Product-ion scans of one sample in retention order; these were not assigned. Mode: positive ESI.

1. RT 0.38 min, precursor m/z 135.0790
strong (>30%): 93.0448 94.0526 135.0792
medium (5-30%): 84.0320
weak (<5%): 95.0605

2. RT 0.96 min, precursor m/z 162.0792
strong (>30%): 84.9599 118.0464
medium (5-30%): 56.9654 102.9704 109.0411 116.9662 127.0517 139.9823
weak (<5%): 80.9453 100.0358 120.9809 138.9854 143.9971

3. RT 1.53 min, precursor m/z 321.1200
strong (>30%): 303.1410
weak (<5%): 304.1451

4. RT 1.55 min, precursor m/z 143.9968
strong (>30%): 84.9598
medium (5-30%): 56.9653 79.0181 88.0233 102.9703 120.0237 120.9809 121.9662 122.0192
weak (<5%): 71.0495

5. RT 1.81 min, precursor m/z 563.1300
strong (>30%): 158.9967 167.0703 177.0074 185.0123 219.0179 237.0280 313.0582 403.0910 427.0899 517.1228
medium (5-30%): 161.0127 170.9964 201.0071 203.0224

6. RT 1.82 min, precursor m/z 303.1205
strong (>30%): 137.0598
medium (5-30%): 72.0810 99.0440 143.1179 151.0390 151.0754 153.0549 163.0753 183.0803 211.0758 243.1013 267.1233 271.0961 288.0997

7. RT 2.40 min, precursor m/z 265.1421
strong (>30%): 265.1416
medium (5-30%): 85.0650 87.0443 93.0700 99.0442 101.0598 109.0649 121.1014 123.0806 181.0861 183.1018 187.1120 205.1227 247.1327

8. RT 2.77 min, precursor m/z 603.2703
strong (>30%): 245.0698 263.0802 415.1644
medium (5-30%): 227.0591 416.1675
weak (<5%): 246.0733

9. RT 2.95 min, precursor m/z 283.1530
strong (>30%): 265.1435 283.1516
medium (5-30%): 95.0493 95.0856 97.0650 99.0442 101.0598 109.0649 121.0285 137.0963 187.1121 205.1226 223.1333 247.1329

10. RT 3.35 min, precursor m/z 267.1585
strong (>30%): 81.0702 93.0700 99.0442 101.0598 121.1013 165.0912 171.1172 183.1016 189.1274 191.1067 209.1174 231.1381 249.1480 267.1573

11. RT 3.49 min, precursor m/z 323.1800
strong (>30%): 305.1745 306.2060 323.1836
medium (5-30%): 95.0857 99.0442 107.0854 109.0647 123.0802 135.0804 149.0963 167.0704 259.0850 277.0960 287.1640

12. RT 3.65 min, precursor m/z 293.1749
strong (>30%): 81.0702 95.0856 99.0442 107.0857 109.0650 119.0858 123.0804 137.0962 149.0964 151.1121 165.0914 183.1019 275.2004 293.1728

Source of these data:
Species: Homo sapiens
Acquired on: Q Exactive
Extract: ethanol-water (9:1)
Material: oral cavity
Clinical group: healthy
Method: C18 positive ESI, Q Exactive
Project: Amerindians UrbanizationGradient
Keywords: feces, urine, skin, urban
